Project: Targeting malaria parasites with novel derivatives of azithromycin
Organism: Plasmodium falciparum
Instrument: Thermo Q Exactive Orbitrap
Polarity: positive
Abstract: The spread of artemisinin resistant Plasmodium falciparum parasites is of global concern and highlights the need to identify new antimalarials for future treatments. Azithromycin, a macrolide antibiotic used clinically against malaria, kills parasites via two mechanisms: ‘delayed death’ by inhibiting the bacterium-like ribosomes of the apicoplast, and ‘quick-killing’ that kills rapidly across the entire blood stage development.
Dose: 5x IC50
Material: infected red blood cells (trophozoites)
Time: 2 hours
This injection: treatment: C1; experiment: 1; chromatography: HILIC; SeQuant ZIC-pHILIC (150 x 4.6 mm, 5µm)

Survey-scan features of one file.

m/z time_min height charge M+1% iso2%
167.053 5.41 2.8e4 - - -
663.574 5.41 2.7e4 - - -
118.086 5.42 9.4e4 - - -
156.138 5.44 5.4e4 - - -
236.149 5.44 4.6e4 - - -
212.074 5.44 4.5e4 - - -
642.514 5.44 4.4e4 - - -
423.091 5.44 3.8e4 - - -
150.026 5.44 3.7e4 - - -
471.352 5.46 1.1e5 - - -
194.084 5.46 1.0e5 - - -
618.514 5.46 5.6e4 - - -
93.957 5.46 4.8e4 - - -
339.345 5.46 2.6e4 - - -
212.020 5.47 6.7e4 - - -
231.170 5.47 5.3e4 - - -
665.511 5.47 4.2e4 - - -
486.836 5.47 4.0e4 - - -
245.186 5.47 2.5e4 - - -
758.821 5.49 6.7e4 - - -
773.586 5.49 4.3e4 - - -
171.101 5.49 4.2e4 - - -
792.558 5.49 4.1e4 - - -
317.324 5.50 1.4e5 - - -
472.357 5.50 4.3e4 - - -
235.080 5.52 3.9e4 - - -
141.113 5.52 3.7e4 - - -
152.128 5.52 3.5e4 - - -
1021.757 5.54 3.9e4 - - -
212.149 5.55 6.9e4 - - -
370.354 5.55 5.5e4 - - -
87.735 5.55 5.5e4 - - -
796.581 5.55 4.4e4 - - -
236.073 5.55 3.9e4 - - -
201.196 5.55 3.5e4 - - -
229.155 5.55 3.5e4 - - -
639.495 5.55 3.3e4 - - -
185.128 5.57 6.5e4 - - -
841.714 5.57 3.6e4 - - -
690.506 5.57 3.5e4 - - -
